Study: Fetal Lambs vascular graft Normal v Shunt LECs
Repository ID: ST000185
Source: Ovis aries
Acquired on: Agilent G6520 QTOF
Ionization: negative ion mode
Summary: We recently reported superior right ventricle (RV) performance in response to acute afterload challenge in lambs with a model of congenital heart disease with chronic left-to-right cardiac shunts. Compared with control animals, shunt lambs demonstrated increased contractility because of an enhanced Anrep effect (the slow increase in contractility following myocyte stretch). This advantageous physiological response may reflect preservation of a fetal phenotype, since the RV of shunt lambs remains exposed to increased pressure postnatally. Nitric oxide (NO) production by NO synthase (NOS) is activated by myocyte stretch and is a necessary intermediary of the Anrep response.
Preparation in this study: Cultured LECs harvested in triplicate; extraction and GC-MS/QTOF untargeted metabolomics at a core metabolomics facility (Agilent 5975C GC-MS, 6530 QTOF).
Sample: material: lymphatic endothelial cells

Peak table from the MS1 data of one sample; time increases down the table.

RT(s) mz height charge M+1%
1963 276.949 1.5e3 - -
1963 247.056 1.2e3 - -
1963 256.902 1.1e3 - -
1963 241.216 1.1e3 - -
1964 978.978 1.9e3 - -
1964 445.189 1.3e3 - -
1964 402.977 1.1e3 - -
1964 424.841 9.5e2 - -
1964 468.888 9.3e2 - -
1965 958.973 1.3e3 - -
1965 194.935 1.2e3 - -
1966 235.181 1.3e3 - -
1966 406.869 1.1e3 - -
1966 249.974 9.1e2 - -
1967 277.201 9.2e2 - -
1969 276.945 1.4e3 - -
1970 256.896 1.1e3 - -
1970 249.147 1.0e3 - -
1970 202.032 9.5e2 - -
1971 305.217 1.8e3 - -
1971 969.000 1.1e3 - -
1971 432.906 9.0e2 - -
1971 694.956 8.9e2 - -
1971 171.102 8.8e2 - -
1972 223.021 1.1e3 - -
1972 172.829 9.5e2 - -
1972 473.244 9.2e2 - -
1973 187.007 1.1e3 - -
1973 342.962 1.1e3 - -
1973 544.965 1.1e3 - -
1973 352.849 1.0e3 - -
1973 138.870 9.3e2 - -
1973 422.857 9.2e2 - -
1973 443.256 8.8e2 - -
1974 192.993 2.2e3 - -
1974 605.997 1.7e3 - -
1974 292.891 1.3e3 - -
1974 196.881 1.1e3 - -
1974 250.016 1.0e3 - -
1974 277.200 9.6e2 - -
1975 323.009 1.2e3 - -
1975 295.227 1.1e3 - -
1975 396.217 9.1e2 - -
1975 230.985 8.8e2 - -
1976 256.236 2.2e3 - -
1976 285.103 1.3e3 - -
1976 984.996 1.2e3 - -
1976 339.202 1.1e3 - -
1976 164.999 1.1e3 - -
1976 474.853 1.0e3 - -
1977 305.221 1.5e3 - -
1977 122.967 1.2e3 - -
1978 193.033 2.0e3 - -
1978 339.198 1.1e3 - -
1978 269.245 8.9e2 - -
1979 222.028 1.1e3 - -
1980 233.045 2.0e3 - -
1980 136.937 1.7e3 - -
1980 285.099 1.3e3 - -
1981 177.040 1.2e3 - -
1983 218.921 1.3e3 - -
1983 482.944 8.9e2 - -
1984 258.921 1.1e3 - -
1995 253.029 9.6e2 - -
1997 199.171 1.6e3 - -
1997 412.844 1.2e3 - -
1997 182.964 1.2e3 - -
1997 186.967 9.9e2 - -
1997 223.021 9.3e2 - -
1998 256.236 2.2e3 - -
1998 280.235 1.2e3 - -
1998 158.918 1.1e3 - -
1998 396.218 8.7e2 - -
1999 199.169 1.8e3 - -
2000 396.858 1.5e3 1 32
2000 304.985 1.5e3 - -
2000 121.036 1.3e3 - -
2000 1008.026 1.1e3 - -
2000 293.186 1.1e3 - -
2000 402.978 1.1e3 - -
2000 323.007 9.6e2 - -
2000 252.906 8.7e2 - -
2001 866.009 1.4e3 - -
2001 170.833 9.7e2 - -
2002 297.241 8.7e2 - -
2003 216.924 1.4e3 - -
2003 436.860 1.3e3 3 41
2003 984.984 1.2e3 - -
2003 173.958 1.0e3 - -
2003 855.979 8.9e2 - -
2003 249.976 8.8e2 - -
2004 254.901 1.4e3 - -
2004 408.864 1.4e3 - -
2004 252.902 1.3e3 - -
2005 208.936 9.0e2 - -
2006 193.031 1.9e3 - -
2006 121.034 1.3e3 - -
2006 177.043 9.8e2 - -
2007 325.184 2.2e3 - -
2008 305.216 1.5e3 - -
2008 691.976 1.2e3 - -
2009 436.867 1.1e3 - -
2011 196.877 1.2e3 - -
2011 165.002 1.1e3 - -
2011 269.246 8.9e2 - -
2012 180.999 1.1e3 - -
2012 486.942 1.0e3 - -
2012 361.008 9.9e2 - -
2012 1161.971 9.2e2 - -
2012 352.853 9.1e2 - -
2013 440.851 1.1e3 - -
2013 323.012 1.0e3 - -
2013 474.847 9.6e2 - -
2014 291.199 1.6e3 - -
2014 192.883 1.5e3 - -
2014 280.236 1.3e3 - -
2014 278.943 1.3e3 - -
2014 339.201 1.1e3 - -
2014 230.984 8.8e2 - -
2015 201.112 1.3e3 - -
2016 438.857 1.3e3 - -
2016 177.040 1.2e3 - -
2016 156.948 9.5e2 - -
2017 994.031 1.2e3 - -
2017 436.857 1.2e3 - -
2017 208.071 1.1e3 - -
2017 445.193 1.1e3 - -
2018 276.946 1.4e3 - -
2018 406.868 9.6e2 - -
2018 323.005 8.8e2 - -
2019 807.991 1.0e3 - -
2019 278.947 9.5e2 - -
2019 434.886 9.1e2 - -
2020 247.057 1.4e3 - -
2021 194.934 1.2e3 - -
2021 286.912 1.2e3 - -
2022 436.867 9.8e2 - -
2022 196.882 9.0e2 - -
2023 412.839 1.2e3 - -
2023 292.888 1.2e3 - -
2023 396.219 9.3e2 - -
2024 194.985 8.9e2 - -
2024 138.019 8.8e2 - -
2025 544.963 1.1e3 - -
2025 222.028 9.2e2 - -
2026 285.094 1.3e3 - -
2026 969.004 1.3e3 - -
2027 256.898 9.9e2 - -
2028 406.864 1.0e3 - -
2029 235.180 1.3e3 - -
2029 249.974 1.1e3 - -
2031 182.964 1.4e3 - -
2031 780.027 9.9e2 - -
2031 295.227 9.8e2 - -
2032 193.033 1.9e3 - -
2032 194.932 1.0e3 - -
2032 277.208 9.3e2 - -
2033 304.987 1.6e3 - -
2034 436.867 1.3e3 - -
2035 436.859 1.4e3 - -
2035 258.916 9.3e2 - -
2035 161.001 9.2e2 - -
2036 293.183 1.2e3 - -
2036 258.920 1.2e3 - -
2036 285.100 1.2e3 - -
2037 241.218 1.1e3 - -
2037 484.938 8.8e2 - -
2037 222.028 8.8e2 - -
2039 250.021 9.1e2 - -
2040 276.946 1.7e3 - -
2040 984.996 1.2e3 - -
2040 223.023 8.9e2 - -
2041 292.892 1.2e3 - -
2041 336.898 1.1e3 3 38
2042 408.860 1.8e3 - -
2042 277.201 9.7e2 - -
2042 352.853 9.2e2 - -
2043 194.894 1.2e3 - -
2043 174.957 8.9e2 - -
2044 194.936 1.4e3 - -
2047 305.218 1.9e3 - -
2047 243.968 1.3e3 - -
2049 193.035 1.9e3 - -
2049 323.013 8.9e2 - -
2052 203.005 1.2e3 - -
2052 252.903 1.1e3 - -
2052 867.004 1.1e3 - -
2052 209.005 9.9e2 - -
2052 544.966 8.8e2 - -
2054 339.197 1.2e3 - -
2055 177.042 1.1e3 - -
2055 361.012 9.4e2 - -
2056 208.934 1.1e3 - -
2056 155.946 9.7e2 - -
2057 883.003 9.6e2 - -
2057 484.943 9.3e2 - -
2058 233.044 2.0e3 - -
2058 208.071 1.4e3 - -
2058 170.832 1.0e3 - -
2059 855.978 9.6e2 - -
